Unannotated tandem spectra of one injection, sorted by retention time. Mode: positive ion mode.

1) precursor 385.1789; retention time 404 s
pico m/z 90.1198, int. 4.4; pico m/z 150.0282, int. 4.8; pico m/z 369.8310, int. 6.4; pico m/z 385.1792, int. 100.0

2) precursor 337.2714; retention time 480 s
pico m/z 64.9779, int. 68.4; pico m/z 151.8933, int. 3.5; pico m/z 200.9527, int. 6.9; pico m/z 337.2716, int. 100.0

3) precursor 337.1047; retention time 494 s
pico m/z 62.0404, int. 5.0; pico m/z 64.9778, int. 100.0; pico m/z 200.9524, int. 12.6; pico m/z 337.1046, int. 91.2

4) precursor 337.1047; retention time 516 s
pico m/z 56.3580, int. 3.7; pico m/z 64.9778, int. 100.0; pico m/z 82.6107, int. 4.0; pico m/z 162.2845, int. 4.0; pico m/z 163.2909, int. 4.6; pico m/z 165.6980, int. 5.0;
pico m/z 200.9520, int. 16.5; pico m/z 219.2922, int. 5.0; pico m/z 224.4131, int. 4.6; pico m/z 337.1049, int. 80.8

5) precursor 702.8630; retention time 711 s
pico m/z 90.9767, int. 45.8; pico m/z 158.9642, int. 64.3; pico m/z 226.9516, int. 100.0; pico m/z 294.9387, int. 4.4; pico m/z 362.9270, int. 15.4

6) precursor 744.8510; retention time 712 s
pico m/z 64.9778, int. 51.6; pico m/z 90.9769, int. 6.4; pico m/z 158.9645, int. 4.8; pico m/z 200.9522, int. 100.0; pico m/z 226.9518, int. 6.6; pico m/z 336.9271, int. 22.0;
pico m/z 401.0435, int. 2.7; pico m/z 404.9150, int. 6.5; pico m/z 610.3372, int. 3.0

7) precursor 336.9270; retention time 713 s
pico m/z 64.9778, int. 100.0; pico m/z 90.9767, int. 2.9; pico m/z 200.9522, int. 14.3

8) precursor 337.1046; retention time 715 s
pico m/z 64.9778, int. 100.0; pico m/z 200.9520, int. 11.8; pico m/z 337.1044, int. 25.8

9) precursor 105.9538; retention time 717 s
pico m/z 60.9869, int. 4.5; pico m/z 64.9277, int. 74.1; pico m/z 78.9972, int. 13.1; pico m/z 97.0077, int. 100.0; pico m/z 99.0033, int. 11.7

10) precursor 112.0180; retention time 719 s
pico m/z 70.9421, int. 88.6; pico m/z 79.9966, int. 2.4; pico m/z 88.0043, int. 5.3; pico m/z 88.9524, int. 64.6; pico m/z 89.0020, int. 100.0; pico m/z 97.0096, int. 2.5;
pico m/z 98.0073, int. 50.4; pico m/z 106.9629, int. 18.7; pico m/z 107.0125, int. 2.7

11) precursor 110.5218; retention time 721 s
pico m/z 72.9374, int. 3.6; pico m/z 77.9989, int. 19.2; pico m/z 87.0041, int. 100.0; pico m/z 88.0042, int. 22.3; pico m/z 90.9476, int. 4.3; pico m/z 96.0093, int. 5.1;
pico m/z 97.0095, int. 7.9; pico m/z 108.9583, int. 2.7

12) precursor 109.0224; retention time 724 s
pico m/z 67.9352, int. 91.5; pico m/z 68.9430, int. 3.3; pico m/z 70.9420, int. 2.3; pico m/z 72.9374, int. 5.6; pico m/z 74.9978, int. 2.6; pico m/z 77.0013, int. 12.6;
pico m/z 85.9455, int. 5.2; pico m/z 86.0065, int. 100.0; pico m/z 88.9523, int. 2.8; pico m/z 90.9477, int. 5.1; pico m/z 95.0117, int. 9.8; pico m/z 103.9560, int. 3.5

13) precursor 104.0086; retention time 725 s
pico m/z 58.0656, int. 2.5; pico m/z 60.9581, int. 2.2; pico m/z 60.9869, int. 5.4; pico m/z 62.9295, int. 59.1; pico m/z 78.9972, int. 13.2; pico m/z 97.0076, int. 100.0;
pico m/z 99.0033, int. 9.3

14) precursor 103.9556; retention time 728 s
pico m/z 58.0656, int. 2.2; pico m/z 60.9581, int. 2.0; pico m/z 60.9869, int. 4.0; pico m/z 62.9295, int. 42.3; pico m/z 78.9973, int. 11.6; pico m/z 97.0077, int. 100.0;
pico m/z 99.0033, int. 8.1

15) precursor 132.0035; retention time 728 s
pico m/z 62.9295, int. 15.0; pico m/z 72.9374, int. 100.0; pico m/z 73.0286, int. 3.5; pico m/z 88.0043, int. 28.6; pico m/z 89.0021, int. 10.7; pico m/z 90.9033, int. 12.2;
pico m/z 90.9478, int. 76.1; pico m/z 97.0095, int. 16.1; pico m/z 98.0072, int. 5.4; pico m/z 99.0033, int. 11.8; pico m/z 108.9583, int. 23.7; pico m/z 113.9637, int. 65.3;
pico m/z 115.9641, int. 3.7; pico m/z 117.9594, int. 2.2; pico m/z 121.9662, int. 12.7; pico m/z 122.0192, int. 26.6

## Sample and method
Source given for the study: environmental samples
Instrument: Q Exactive
Sample: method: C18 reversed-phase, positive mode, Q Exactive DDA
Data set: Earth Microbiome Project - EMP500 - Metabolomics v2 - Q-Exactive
